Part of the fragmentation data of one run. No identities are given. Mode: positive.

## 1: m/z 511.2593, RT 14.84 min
511.2585  100
509.2886  2
374.2078  4
279.1107  8
278.1051  57
277.0974  32
261.1060  3
260.0907  11
259.0862  10
155.0605  5
133.0499  6
130.0643  4
129.0555  7
105.0566  2

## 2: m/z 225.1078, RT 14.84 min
156.0714  8
155.0654  17
144.0813  12
133.0492  30
132.0443  9
130.0576  18
129.0522  100
128.0547  29
115.0525  39
110.0603  27
105.0595  16
103.0502  11
102.0449  86
98.0562  10

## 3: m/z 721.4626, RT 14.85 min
719.4199  85
719.2307  92
702.2567  48
547.1810  73
417.7687  47
396.3226  50
394.1407  52
379.2279  49
374.1680  48
329.7221  47
307.1011  61
278.1029  100
265.1618  52
133.0868  72

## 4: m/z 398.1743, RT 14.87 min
398.1741  100
396.3169  9
381.1030  2
315.1429  4
294.1176  3
281.2438  2
271.0945  2
263.2345  2
144.0786  2
143.0733  11
130.0691  3
107.0709  3
105.0671  4
98.0917  5

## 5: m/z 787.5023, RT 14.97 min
473.1868  33
411.1664  45
394.3187  56
383.2767  48
383.1310  61
382.2720  38
382.1496  50
381.2524  75
381.1562  100
367.2023  33
279.1039  53
278.1052  68
274.0906  40
266.0882  56

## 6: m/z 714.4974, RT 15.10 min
714.4938  100
712.4600  1
421.2419  1
407.2855  1
394.2024  1
389.2577  1
353.2458  1
311.1784  1
311.1035  1
306.1571  1
283.1105  1
276.1083  1
274.2802  4
98.0897  1

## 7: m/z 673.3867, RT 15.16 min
673.3914  13
527.1624  7
407.2770  9
389.2620  7
354.2467  7
353.2527  13
278.0982  8
277.1030  14
274.2725  7
268.1178  24
267.1148  100
250.0964  7
249.0980  22
130.0648  11

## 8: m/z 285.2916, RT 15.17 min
283.0961  42
268.1104  40
265.0901  44
259.0747  36
240.2276  79
133.1377  42
130.0641  39
129.0645  73
109.0980  71
107.0452  44
106.0738  40
105.0585  100
95.0752  94
91.0370  40

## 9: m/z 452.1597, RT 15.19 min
452.1606  60
434.1493  6
416.1400  7
318.1112  2
304.1659  2
278.1146  2
277.0899  4
276.0847  21
275.0815  100
156.0467  4
146.0274  4
130.0605  4
129.0562  4
128.0475  16

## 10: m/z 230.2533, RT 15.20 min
203.0659  33
146.0876  32
135.1151  55
128.0679  48
115.0599  100
110.0530  46
109.0980  35
108.0495  28
107.0733  14
106.0600  47
105.0314  53
103.0608  33
98.9178  13
97.0478  49

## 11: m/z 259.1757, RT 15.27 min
259.1731  12
249.1166  7
130.0958  7
121.0646  35
120.0476  10
116.0508  20
115.0505  7
107.0830  14
105.0630  9
104.0525  13
103.0498  100
102.0437  8
92.0556  7
91.0462  11

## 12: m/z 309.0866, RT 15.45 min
292.1931  38
292.0988  29
291.1125  100
281.0876  28
280.1622  38
274.0826  38
249.0957  38
130.0610  48
115.0720  37
106.0614  28
105.0701  27
103.0497  57
93.0642  28
91.0427  31

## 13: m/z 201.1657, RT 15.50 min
155.0541  30
141.0922  30
131.0838  66
129.0701  35
128.0662  52
121.1031  57
116.0514  40
115.0661  37
109.1040  26
106.0809  43
105.0630  100
103.0569  68
95.0813  45
91.0510  47

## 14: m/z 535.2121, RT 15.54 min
535.2104  100
533.1620  3
399.1285  2
386.1625  5
380.1407  5
379.1424  14
373.1389  2
362.1283  3
361.1375  8
333.1295  3
283.0937  2
278.0964  3
277.0925  2
257.1042  4

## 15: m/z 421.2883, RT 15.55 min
421.2879  100
408.1421  2
407.1341  2
381.1311  1
331.1052  1
330.1018  2
320.1151  2
306.1017  4
295.1107  2
294.1076  4
293.1006  3
269.1021  2
268.0981  6
267.0909  2

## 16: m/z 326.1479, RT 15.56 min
326.1446  73
324.1117  21
311.0885  19
310.0799  49
309.1253  15
282.0956  22
281.1330  35
280.1470  100
264.0867  29
185.0696  12
167.0649  10
140.0448  21
120.0397  18
91.0497  11

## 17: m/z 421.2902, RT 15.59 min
421.2899  100
408.1321  4
407.1334  3
406.1281  2
381.1268  4
331.1069  2
330.1012  3
320.1185  4
306.1024  5
295.1172  2
294.1069  4
293.1005  3
269.1017  3
268.0979  8

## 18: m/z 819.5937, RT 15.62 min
424.1619  9
423.2845  15
423.1572  43
422.2910  54
421.2895  100

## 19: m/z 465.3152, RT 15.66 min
465.3162  100
463.1709  5
418.1364  3
395.2941  3
343.0973  4
331.1180  3
325.0859  4
316.1426  3
292.0378  3
278.0988  3
272.0852  3
271.0820  5
119.0475  3
105.0700  8

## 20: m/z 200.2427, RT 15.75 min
146.0911  46
142.0620  29
131.0625  37
127.9731  15
121.0418  22
115.0528  59
113.1365  8
105.0685  100
102.0425  44
100.0195  39
98.0887  37
93.0620  30
91.0565  25

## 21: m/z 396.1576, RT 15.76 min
396.1575  41
394.3070  100
379.2572  2
379.0926  8
377.0905  2
361.0946  3
335.1166  3
334.1153  4
327.2773  2
293.1094  3
292.0961  7
274.0854  2
105.0647  5
98.0926  13

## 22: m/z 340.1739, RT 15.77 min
338.1423  19
325.0876  37
322.1838  22
321.0785  27
320.0735  66
310.0677  29
303.2241  33
296.1671  17
295.1695  23
130.0633  100
117.0589  20
109.0913  15
105.0641  27
103.0640  15

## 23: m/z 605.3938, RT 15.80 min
605.3905  100
603.2556  4
587.3890  5
413.3189  3
412.3185  6
397.3417  3
396.3224  20
395.3096  6
394.3114  19
367.1318  3
356.0992  3
307.0695  3
278.0899  4
120.0453  3

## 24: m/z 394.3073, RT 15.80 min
394.3074  100
392.2892  4
392.1790  3
382.1167  1
375.1528  2
361.0868  2
335.1115  2
333.1229  1
292.0902  2
274.0964  2
144.0472  2
120.0425  2
99.0904  2
98.0934  16

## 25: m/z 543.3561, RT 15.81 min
543.3537  100
541.3632  7
541.2137  7
527.3542  5
526.3577  11
526.1630  4
525.3452  30
405.1523  4
391.1057  3
379.1322  4
325.1040  4
279.1370  5
278.1192  3
130.0557  3

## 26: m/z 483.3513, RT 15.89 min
481.2652  55
422.2018  27
347.0844  36
345.0942  100
344.1387  53
335.0733  24
317.0852  53
316.0909  25
299.0885  33
279.1052  25
278.1032  29
277.1046  29
119.0822  24
117.0944  30

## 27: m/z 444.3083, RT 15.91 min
444.3109  64
442.3108  11
442.2028  8
428.2851  6
427.2958  31
426.2981  100
425.2978  8
399.3064  12
398.3081  32
344.2542  5
328.2646  13
310.1179  6
279.1146  4
105.0621  6

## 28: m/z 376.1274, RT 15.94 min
376.1279  80
331.1263  24
330.1234  100
312.1150  4
291.0763  2
167.0628  7
140.0556  3

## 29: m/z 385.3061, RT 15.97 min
383.2751  54
383.1427  31
370.1069  28
368.1436  52
367.3006  74
367.1467  75
359.1616  25
278.1045  28
133.0638  25
117.0636  30
109.0986  62
107.0845  100
105.0666  85
95.0825  40

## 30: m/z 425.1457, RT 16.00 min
425.1491  92
423.2985  14
423.1570  10
393.1261  3
389.1272  6
345.1091  4
276.0968  5
275.0929  21
274.0862  100
257.0800  2
256.0724  9
246.0919  7
120.0381  4

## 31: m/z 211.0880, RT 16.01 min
169.0838  3
168.0671  4
142.0622  4
141.0560  7
140.0491  12
139.0522  5
117.0548  3
116.0496  11
115.0523  100
113.0355  6

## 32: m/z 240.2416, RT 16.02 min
146.0572  42
141.0556  16
136.0949  54
130.1559  100
130.0302  46
128.0629  47
121.0433  49
120.0754  50
115.0459  87
106.0685  51
105.0773  56
103.0744  61
98.0520  22
95.0781  86

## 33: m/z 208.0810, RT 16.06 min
165.0276  41
164.0374  36
152.0636  39
128.0449  47
123.0675  35
122.0074  43
120.0395  69
115.0507  100
105.0600  39
104.0422  59
103.0507  65
97.0122  70
94.0407  50
91.0551  47

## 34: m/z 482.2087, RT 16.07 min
480.1693  6
464.1787  5
422.1277  4
389.2625  5
345.1548  20
327.1445  13
279.1098  7
278.1006  31
277.0982  100
270.1424  5
260.0959  11
259.0858  31
130.0663  5
118.0600  6

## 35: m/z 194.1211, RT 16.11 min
167.1119  26
150.0545  32
135.0782  24
134.0519  34
123.0314  23
122.0578  52
119.0499  100
117.0609  34
109.0407  30
108.0927  32
107.0521  40
104.0441  52
103.0918  26
91.0479  70

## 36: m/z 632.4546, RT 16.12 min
632.4522  100
630.3955  22
617.1658  24
615.4208  66
395.3170  28
358.1068  23
346.0931  25
335.1011  32
315.1252  23
291.2100  25
278.1177  22
277.1055  29
259.0779  39
115.0703  27

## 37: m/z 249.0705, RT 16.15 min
249.0679  67
146.0291  4
145.0663  3
144.0435  4
130.0361  100
121.0295  3
120.0424  7
117.0471  4
116.0493  3
115.0531  7
105.0663  15
103.0425  6
102.0305  30
90.0340  5

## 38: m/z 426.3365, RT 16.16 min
426.3323  100
424.1829  1
407.1369  1
382.3270  2
381.3301  10
380.3280  34
331.2654  1
290.1530  1
275.0872  1
274.0915  2
272.0843  1
121.0543  1
105.0715  2
98.0922  9

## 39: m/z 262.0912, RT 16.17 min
262.0946  53
170.0528  6
146.0552  7
131.0694  7
128.0303  7
127.0248  7
126.0342  100
118.0711  16
116.0508  5
109.0919  6
107.0442  9
106.0661  11
99.0236  25
97.0095  10

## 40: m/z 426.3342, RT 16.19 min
426.3338  100
424.2793  1
424.1741  1
398.3087  2
382.3344  2
381.3312  9
380.3297  37
364.3010  1
278.1037  3
109.0949  1
107.0846  1
105.0662  2
99.0961  1
98.0940  9

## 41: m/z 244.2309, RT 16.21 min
242.0751  71
207.2028  63
139.0661  46
130.1563  80
129.0451  67
128.0557  74
116.0444  100
115.0480  70
114.0876  59
109.0138  53
107.0439  63
105.0233  69
103.0496  61
92.0535  81

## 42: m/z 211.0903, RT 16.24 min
211.0919  5
193.0770  3
169.0761  6
168.0662  5
142.0608  5
141.0550  8
140.0487  23
139.0519  6
117.0555  3
116.0545  16
115.0522  100
113.0393  3

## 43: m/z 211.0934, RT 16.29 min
211.0922  7
193.0767  4
169.0768  17
168.0678  9
167.0618  6
166.0599  2
142.0626  7
141.0544  10
140.0490  38
139.0535  7
116.0542  14
115.0531  100
114.0404  3
113.0379  4

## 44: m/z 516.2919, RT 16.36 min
516.2923  100
514.3773  4
514.2015  3
464.2805  5
383.1877  3
381.1470  5
380.1401  13
379.1413  40
362.1337  6
361.1304  18
333.1305  4
331.1170  3
317.1157  3
278.1052  4

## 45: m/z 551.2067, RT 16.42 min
551.2051  17
549.3526  11
404.1539  6
403.1648  20
402.1579  100
399.3157  4
298.1222  7
297.1238  16
296.1177  31
284.1120  4
283.1157  7
266.0858  4
132.0441  3
105.0357  5

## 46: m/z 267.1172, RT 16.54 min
265.1397  42
250.1106  20
249.0980  60
185.0592  20
169.0682  27
168.0659  100
152.1028  22
140.0735  19
135.0425  19
115.0562  51
113.0365  38
105.0623  35
103.0584  20
92.0532  20

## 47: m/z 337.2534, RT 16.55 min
335.2185  67
322.1300  85
319.2798  92
318.1302  100
310.2234  53
295.1086  66
294.0963  60
285.1985  67
271.1056  71
265.1191  67
263.1339  55
105.0649  85
101.0208  52
97.0727  53

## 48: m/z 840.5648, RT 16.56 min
840.5646  23
449.2751  7
436.1654  10
435.2708  11
435.1822  13
434.2731  19
433.2813  45
432.4343  7
432.2784  100
431.2749  76
421.2748  10
381.3008  10
373.2619  6
363.2890  6

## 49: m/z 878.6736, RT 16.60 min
863.6533  92
862.6438  92
472.3816  44
471.3853  100
470.3857  67
418.3363  59
417.3338  43
400.3302  59
399.3234  38
382.3161  95
381.3098  81
363.3033  40
356.2632  57
355.2632  43

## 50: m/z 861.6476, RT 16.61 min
455.1754  19
454.3573  21
454.1653  40
419.3495  15
418.3417  39
417.3358  51
400.3292  58
399.3217  66
382.3177  100
381.3166  62
364.3119  40
363.3019  46
355.2678  25
109.1014  25

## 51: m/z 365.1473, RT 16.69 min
365.1481  96
349.0663  5
348.1425  2
347.1290  3
294.0938  6
293.0908  40
277.0851  3
276.0830  20
275.0805  100
273.1038  3
146.0235  3
130.0616  3
129.0586  3
128.0471  7

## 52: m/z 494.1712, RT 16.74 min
494.1696  99
492.1686  12
344.1114  28
343.1064  100
326.0980  9
325.0966  46
316.1105  10
315.1113  12
299.0894  8
298.1074  7
297.0987  45
271.0859  9
269.1059  9
116.0470  7

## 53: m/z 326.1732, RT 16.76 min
326.1700  100
311.0605  10
309.1204  5
308.2346  4
295.1514  8
294.1488  53
273.2228  5
265.0281  4
255.2119  5
147.1174  4
145.1036  4
131.0652  4
120.0403  4
105.0671  8

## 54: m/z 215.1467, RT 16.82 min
156.0717  57
144.0961  100
141.0518  35
132.0885  43
131.0464  46
130.0627  56
118.0624  45
116.0646  69
115.0566  74
107.0798  44
105.0617  35
104.0478  51
92.0536  46
91.0501  88

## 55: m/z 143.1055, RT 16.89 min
125.0934  10
113.0267  100
112.0203  40
96.9891  18

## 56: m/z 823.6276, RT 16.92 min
467.3015  2
440.3057  2
425.3072  11
424.3112  67
423.3036  100
423.1501  2
422.2868  4
406.2865  2
405.2646  4
378.1724  2

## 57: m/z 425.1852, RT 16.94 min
425.1853  100
423.3029  56
407.1738  9
373.2764  3
356.2717  3
355.2667  11
321.1367  3
313.0912  2
307.1165  7
306.1230  4
305.1070  3
293.1039  3
268.0952  4
267.0981  3

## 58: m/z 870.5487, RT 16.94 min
491.3295  78
489.3149  28
467.3545  23
449.3172  34
436.3476  40
435.3179  30
425.1737  34
424.3030  31
423.3003  100
422.3644  23
402.2050  25
400.3282  23
389.2814  27
297.2426  24

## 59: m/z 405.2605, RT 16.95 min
405.2624  100
403.1515  13
388.2428  5
387.1273  7
349.3061  4
347.1464  7
319.1382  5
315.0774  4
296.0881  4
289.0930  4
132.0463  16
130.0626  5
123.0572  4
105.0681  5

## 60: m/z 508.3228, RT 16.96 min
508.3278  24
506.1351  77
413.2924  22
412.2787  100
337.2482  24
333.0892  30
319.2509  16
316.0779  21
315.0757  35
302.0922  13
278.1085  32
277.0979  17
128.0483  40
105.0668  12

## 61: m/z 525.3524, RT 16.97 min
523.1884  6
509.3201  6
508.3206  8
490.3094  7
473.3027  9
472.3056  27
449.3037  5
430.2912  15
414.2814  8
413.2874  28
412.2803  100
369.1227  11
337.2473  14
105.0658  9

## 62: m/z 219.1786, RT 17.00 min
145.0970  34
131.0769  33
129.0685  41
128.0601  37
119.0815  71
117.0591  34
116.0555  22
115.0527  41
107.0794  55
105.0634  100
96.0879  26
95.0820  52
92.0581  26
91.0508  89

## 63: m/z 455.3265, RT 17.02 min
455.3251  100
453.3400  2
453.2146  2
440.1414  2
439.3266  2
399.3359  2
395.3102  4
394.3118  15
386.2682  2
385.2854  2
367.2775  2
365.2601  2
364.2733  2
286.2190  2

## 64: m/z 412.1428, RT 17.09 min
331.1082  4
330.1053  23
329.1023  100
312.0929  5
311.0917  36
306.0516  3
305.0455  12
293.0880  3
287.0346  3
283.0959  16
270.0858  5
269.0787  17
265.0795  5
121.0256  2

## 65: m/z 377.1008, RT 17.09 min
357.2914  10
331.1120  9
330.1118  34
329.1006  77
312.0902  24
311.0907  100
305.0475  8
285.1061  11
284.1023  11
283.0935  63
270.0869  9
269.0780  50
265.0863  15
121.0271  11

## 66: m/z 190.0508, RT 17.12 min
150.0762  18
129.0343  13
119.0526  68
118.0717  34
117.0468  24
116.0515  57
107.0851  32
105.0640  19
91.0503  100

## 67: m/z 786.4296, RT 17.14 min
395.2720  6
392.1772  4
377.1033  17
375.3035  4
374.3060  10
357.2951  13
356.2938  28
330.1061  13
329.1017  100
311.0916  15
305.0466  14
283.0937  12
269.0808  10
265.0833  5

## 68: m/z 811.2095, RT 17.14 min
458.1216  4
422.1613  8
421.1570  10
419.0916  18
418.0991  46
417.0963  100
309.0835  4
272.1161  3

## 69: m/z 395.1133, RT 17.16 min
379.2919  30
378.3164  31
366.1513  27
365.1550  65
364.1369  100
336.1248  28
311.0694  29
279.0962  41
278.0874  40
263.0913  35
132.0440  29
130.0706  30
120.0401  32
105.0731  55

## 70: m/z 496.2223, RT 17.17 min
494.2291  7
361.1780  6
360.1812  17
359.1730  100
347.1442  6
342.1660  16
341.1649  50
297.1077  6
285.0954  9
284.1000  7
283.0927  8
257.1029  6
256.0903  9
255.1030  7

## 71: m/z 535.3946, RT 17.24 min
535.3940  70
533.3685  3
281.2028  3
280.1965  14
279.1919  100

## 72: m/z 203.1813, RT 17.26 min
159.1056  25
155.0679  30
149.0583  25
130.0399  28
124.0292  17
120.0385  100
119.0900  30
117.0473  21
114.0263  17
107.1019  34
105.0755  23
103.0552  22
96.0233  31
91.0495  31

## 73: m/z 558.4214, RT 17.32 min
556.3314  11
542.3922  28
541.3901  100
398.1834  14
397.1839  48
372.2786  10
354.2718  20
349.2494  11
291.2134  33
289.1050  11
279.1880  10
278.1066  20
257.1034  10
117.0942  47

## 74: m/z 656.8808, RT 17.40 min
423.2005  6
415.2941  5
414.2833  7
407.2675  9
399.1909  5
398.1956  23
397.1872  100
395.2032  8
379.1706  8
353.1906  11
309.1630  11
287.1561  10
277.1069  5
265.1358  32

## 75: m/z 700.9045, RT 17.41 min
698.3304  8
692.3770  13
485.2455  10
450.3188  9
432.3107  8
414.3033  9
398.1913  44
397.1899  100
379.2409  10
375.1955  16
325.1219  19
287.1478  10
277.0926  9
265.1405  25

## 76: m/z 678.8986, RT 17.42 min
677.2138  7
670.8851  5
663.2047  5
485.2477  6
398.1894  25
397.1874  100
395.2030  10
381.1918  8
311.1175  5
287.1482  13
278.1026  13
277.1035  8
265.1347  18
259.0909  5

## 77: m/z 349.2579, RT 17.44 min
347.0984  23
333.0838  100
332.2528  21
330.1592  26
319.0755  42
313.2659  19
306.2449  22
305.0842  31
289.0881  19
129.0686  20
117.0612  23
107.0787  23
98.0571  18
91.0527  23

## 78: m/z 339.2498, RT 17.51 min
337.1935  45
322.1494  44
305.1792  45
303.2203  50
266.1076  63
155.1139  44
146.0249  46
132.0681  49
129.0568  53
119.0820  100
107.0828  43
105.0282  43
95.0765  43
94.0663  45

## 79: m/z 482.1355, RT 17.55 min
344.1133  6
343.1086  6
321.0782  6
318.0968  18
317.0925  100
300.0957  8
299.0800  59
275.0928  6
274.1021  12
273.0987  94
272.0941  33
271.0927  6
256.0955  6
255.0920  9

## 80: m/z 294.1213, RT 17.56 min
280.0754  62
279.0919  59
278.0679  35
275.0726  45
266.1397  47
253.0915  30
252.0852  38
251.0866  100
178.0584  41
149.0180  31
144.0390  60
115.0666  44
105.0684  39
95.0779  48

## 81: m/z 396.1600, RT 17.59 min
396.1577  100
394.3059  1
377.1467  1
359.2499  1
355.2774  1
293.0992  2
292.0977  16
275.0958  1
274.0845  5
273.1062  1
271.0860  4
130.0687  1
105.0625  5
103.0512  2

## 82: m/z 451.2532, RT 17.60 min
449.2233  12
435.1952  13
431.2880  13
415.3113  25
414.3043  100
399.2486  11
367.1442  9
353.2527  14
339.2656  20
320.1445  10
315.1164  24
132.0533  10
121.0904  9
105.0657  25

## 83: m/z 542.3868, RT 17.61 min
540.2554  66
526.3467  65
525.3600  100
506.3701  50
504.3476  51
453.3535  54
408.1351  58
403.1320  71
395.0889  62
373.1142  58
359.1288  61
319.1101  72
277.0886  58
120.0409  56

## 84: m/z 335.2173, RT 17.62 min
335.2181  100
321.1103  7
320.1797  8
318.2216  6
317.2155  11
315.1205  18
300.2016  5
300.0896  6
283.0999  7
279.2136  5
277.0865  6
142.0628  5
129.0555  7
100.0694  6

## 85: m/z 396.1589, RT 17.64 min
396.1588  100
358.2988  3
341.2820  1
293.0976  4
292.0956  14
275.0907  2
274.0866  5
246.0846  2
154.0690  1
144.0815  2
130.0644  2
121.0235  3
105.0676  5
103.0506  2

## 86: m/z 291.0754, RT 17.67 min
291.0738  100
288.0773  11
275.0775  39
273.1705  27
265.0761  13
251.0721  15
198.1393  11
135.1242  10
130.0634  25
127.1104  11
121.1140  10
121.0388  13
107.0690  21
105.0567  19

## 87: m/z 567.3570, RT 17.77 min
567.3591  100
565.3502  10
548.1881  5
431.1992  7
382.1650  4
356.1287  4
350.0801  6
326.1468  5
323.1907  4
300.1575  4
289.0936  4
255.0814  4
253.1219  5
120.0404  5

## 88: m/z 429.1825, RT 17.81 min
429.1805  100
412.1710  4
411.1670  12
397.1521  5
389.2670  12
371.2572  4
313.0934  4
283.1070  3
281.1068  3
270.1076  3
269.1019  11
268.0990  9
267.0847  11
105.0682  3

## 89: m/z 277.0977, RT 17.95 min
277.0977  100
260.0872  6
259.0840  19
258.0809  1
257.0766  1
251.8595  1
230.0746  1
229.0775  1
153.0459  1
117.0514  1
111.0806  1
105.0312  1
102.0224  1
91.0506  1

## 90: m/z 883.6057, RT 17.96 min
507.3563  12
505.2957  15
470.9916  12
457.3248  18
457.1713  16
456.3026  27
455.3071  30
454.2876  100
453.2994  71
437.3111  12
421.1075  18
418.2704  13
413.3153  15
359.1637  16

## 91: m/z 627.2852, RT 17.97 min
627.2810  100
625.2980  9
624.2150  4
610.2621  4
608.1569  5
490.2054  4
343.1025  8
317.1174  4
312.1310  5
278.0966  4
277.0954  5
275.0884  30
274.0877  93
119.0856  6

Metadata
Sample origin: Streptomyces
Instrument: micrOTOF-Q II
This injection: medium: A1 liquid medium; insecticidal activity class: C; extract: ethyl acetate; setting: deep sea; method: C18 reverse phase, ESI positive, micrOTOF-Q II; material: bacterial culture extract
Project: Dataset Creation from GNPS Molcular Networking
